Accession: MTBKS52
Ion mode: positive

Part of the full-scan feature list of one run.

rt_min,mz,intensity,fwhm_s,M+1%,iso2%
17.57,737.563,2.9e1,3,-,-
17.58,581.550,7.8e1,5,-,-
17.58,575.531,7.7e1,7,-,-
17.58,716.711,6.7e1,4,-,-
17.59,144.984,8.7e1,7,-,-
17.59,589.539,7.3e1,7,-,-
17.59,492.449,4.8e1,5,-,-
17.60,1217.732,3.3e1,4,-,-
17.61,551.538,8.0e1,5,-,-
17.61,563.539,7.3e1,5,-,-
17.61,653.663,5.6e1,5,-,-
17.61,615.556,4.9e1,3,-,-
17.62,536.510,9.2e1,7,-,-
17.63,583.577,7.9e1,9,-,-
17.63,597.569,6.1e1,2,-,-
17.63,506.487,5.7e1,5,-,-
17.64,526.530,8.5e1,5,-,-
17.65,469.934,8.3e1,8,-,-
17.65,1142.661,4.0e1,4,-,-
17.66,945.837,8.4e1,6,-,-
17.66,673.897,8.3e1,4,-,-
17.66,572.495,5.7e1,4,-,-
17.66,1304.721,2.7e1,5,-,-
17.67,688.661,8.1e1,5,-,-
17.67,1790.489,3.4e1,4,-,-
17.68,1212.746,4.9e1,6,-,-
17.69,741.894,9.2e1,6,-,-
17.69,623.629,8.0e1,5,-,-
17.69,518.445,3.7e1,5,-,-
17.70,547.493,5.1e1,5,-,-
17.71,673.621,4.8e1,4,-,-
17.71,1278.638,2.5e1,5,-,-
17.72,668.617,5.5e1,6,-,-
17.72,1074.737,5.0e1,4,-,-
17.72,1179.716,3.0e1,6,-,-
17.72,553.553,8.3e1,5,-,-
17.73,1586.634,6.7e1,3,-,-
17.73,1043.816,5.5e1,5,-,-
17.73,242.924,4.1e1,5,-,-
17.73,530.450,3.3e1,7,-,-
